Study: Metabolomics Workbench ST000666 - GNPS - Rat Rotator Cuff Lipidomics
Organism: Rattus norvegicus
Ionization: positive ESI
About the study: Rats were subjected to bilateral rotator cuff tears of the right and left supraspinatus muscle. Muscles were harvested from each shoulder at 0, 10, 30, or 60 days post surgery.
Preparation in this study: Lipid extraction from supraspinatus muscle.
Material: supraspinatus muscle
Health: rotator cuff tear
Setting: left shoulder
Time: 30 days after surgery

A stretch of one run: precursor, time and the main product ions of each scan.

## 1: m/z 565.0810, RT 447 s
195.0350 11
252.2681 4
253.2738 4
264.2682 44
265.2723 46
282.2791 5
283.2838 6
329.0066 5
371.0544 40
531.5295 8
549.4894 43
549.5407 100
565.0833 3

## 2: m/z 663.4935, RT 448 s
311.2555 5
313.2725 10
549.4853 19
549.5198 3
588.5297 100
641.5102 24
663.4900 56

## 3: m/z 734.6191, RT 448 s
184.0727 82
311.2364 4
313.2743 16
385.2730 3
389.3061 6
537.5245 17
549.4883 20
555.5329 10
584.5239 6
588.5310 100
593.5468 18
616.1683 5
641.5089 31
661.3976 4
663.4924 91
663.5779 4

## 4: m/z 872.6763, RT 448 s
184.0734 23
679.5671 12
687.6296 12
734.5781 5
762.5975 37
776.5612 12
776.6138 35
814.6322 100
820.6197 51
872.6810 31

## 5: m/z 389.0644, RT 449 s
116.9679 11
195.0359 100
371.0538 18
389.0639 4

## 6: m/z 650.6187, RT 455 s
287.2380 6
313.2692 14
339.2907 8
353.2688 9
379.2815 15
387.2893 6
573.4893 7
575.5012 6
618.5109 3
625.5228 6
632.6097 3
639.4966 9
639.6115 6
643.5275 100

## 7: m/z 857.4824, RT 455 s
195.0356 59
685.4355 16
809.5876 12
857.4826 100

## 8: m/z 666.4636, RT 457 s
328.0823 3
384.1438 6
385.1457 6
439.2014 6
440.2068 20
441.2091 22
495.2674 14
496.2693 46
497.2724 78
498.2728 12
551.3301 5
552.3318 25
553.3343 60
554.3365 14
608.3950 14
609.3984 64
610.3986 30
666.4652 100

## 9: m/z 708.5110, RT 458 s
257.2481 3
294.3152 9
307.2986 4
313.2747 100
392.2920 45
495.2644 7
551.3278 12
563.5391 16
607.3892 20
663.4526 40
686.5573 4
704.5610 83
708.5110 74

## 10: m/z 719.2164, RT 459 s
339.2932 8
387.2895 8
641.5140 16
651.5270 6
669.5474 14
686.4362 9
686.5708 19
691.5264 100

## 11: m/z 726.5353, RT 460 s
164.0094 4
339.2903 6
387.2860 5
563.5422 4
641.5096 20
651.5302 5
658.9895 3
669.5420 17
683.5027 13
685.4368 15
686.4355 9
686.5748 16
691.5280 100
726.5378 95

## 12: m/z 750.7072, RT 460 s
184.0728 34
185.0759 10
186.0768 3
294.3163 9
307.2988 5
339.2900 100
367.3201 4
387.2878 5
392.2928 38
589.5556 14
730.5729 44
750.7057 33

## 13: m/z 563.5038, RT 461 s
57.0710 2
83.0885 1
135.1150 1
149.1366 1
239.2365 1
247.2514 2
251.2362 1
253.2692 1
264.2674 10
265.2716 9
279.2871 1
282.2871 1
283.2829 1
293.2986 2
307.2975 1
533.5446 1
545.5496 2
563.5007 100

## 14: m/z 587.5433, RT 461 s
264.2694 5
265.2698 5
281.2957 8
282.2783 27
299.3056 10
309.3266 10
310.3112 27
327.3373 8
371.0545 7
563.5012 48
563.5513 15
565.5640 100
587.5465 29

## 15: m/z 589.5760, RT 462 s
135.1169 4
264.2726 4
265.2652 7
281.2903 7
282.2785 18
289.2874 4
299.3065 9
307.2998 33
309.3270 12
310.3087 25
327.3389 5
371.0509 5
563.5042 51
563.5553 25
565.5057 4
565.5658 100
571.5479 6
587.5455 64

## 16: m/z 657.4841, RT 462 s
282.2770 8
289.2844 3
307.3013 18
310.3074 9
327.3413 5
563.5051 22
563.5576 7
565.5161 4
565.5646 32
587.5421 18
587.5735 6
589.5540 100
657.4801 16

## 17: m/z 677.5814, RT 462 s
59.0638 7
379.2817 10
380.2870 15
439.2024 8
495.2662 18
496.2740 30
552.3310 31
565.5696 14
589.5527 32
600.5092 6
608.3954 46
617.1810 10
657.5878 6
660.5232 9
664.4556 100
664.5791 7
664.6129 23
669.5468 64

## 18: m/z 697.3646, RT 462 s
379.2866 31
380.2885 39
495.2654 11
496.2655 24
552.3304 34
579.5361 12
587.5574 10
589.5547 19
600.5064 13
608.3926 34
617.1748 30
646.6190 14
657.5831 17
664.4562 89
664.4981 10
664.6314 15
669.5424 36
677.5557 100

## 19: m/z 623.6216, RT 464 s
59.0618 9
217.0185 23
264.2672 40
299.2625 24
313.2722 24
314.2727 8
325.2757 17
327.2865 8
339.2836 21
563.5043 67
581.5079 7
590.5656 7
598.5288 30
602.5198 33
602.5914 40
620.5353 74
620.5959 100
623.6135 29

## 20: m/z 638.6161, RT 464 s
264.2666 29
313.2754 20
337.2740 14
338.2788 20
339.2878 31
340.2902 20
341.2954 17
379.2843 22
563.5052 53
598.5424 16
602.5199 31
602.5770 22
603.5259 99
620.5323 52
620.5971 100
621.5345 23
623.5013 22
623.6184 37

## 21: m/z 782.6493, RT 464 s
184.0723 61
264.2673 8
390.3069 4
602.5867 15
603.5243 3
620.5977 7
641.5848 89
774.5458 6
774.6362 100

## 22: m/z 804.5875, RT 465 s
184.0720 15
264.2665 3
385.2727 14
420.3220 7
602.5855 6
641.5838 30
663.5673 4
746.6014 9
774.6364 8
782.5754 100
804.5841 95

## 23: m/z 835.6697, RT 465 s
652.5988 14
776.5916 25
782.5806 1
804.5859 4
833.0204 1
835.6631 100

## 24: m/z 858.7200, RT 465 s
652.5975 41
776.5922 51
835.6664 100
858.7111 8

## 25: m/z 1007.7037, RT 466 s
184.0720 16
652.5994 16
776.5912 24
800.6205 3
813.6830 100
835.6645 52
858.4995 3
858.5836 7
858.7069 16
1007.7164 24

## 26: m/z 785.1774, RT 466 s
184.0739 100
185.0917 7
264.2655 31

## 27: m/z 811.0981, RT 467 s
184.0728 47
264.2686 5
616.1760 4
617.1797 17
626.5826 66
627.5865 41
630.6187 8
669.5811 5
750.5759 100
751.5803 78
792.6714 13
809.5813 11

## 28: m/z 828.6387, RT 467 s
184.0733 100
768.5198 6
793.6142 4
795.6755 8
810.6705 5
813.6843 90
828.6489 70

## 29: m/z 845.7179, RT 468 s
184.0728 32
768.5226 6
785.5416 4
786.6001 4
787.6672 100
793.6126 3
810.6732 6
813.6902 20
828.5883 28
828.6459 57
845.7155 20

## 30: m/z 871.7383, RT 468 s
184.0727 23
787.6117 14
787.6693 24
813.6841 100
828.6441 6
845.6592 4
845.7194 7
871.7283 21
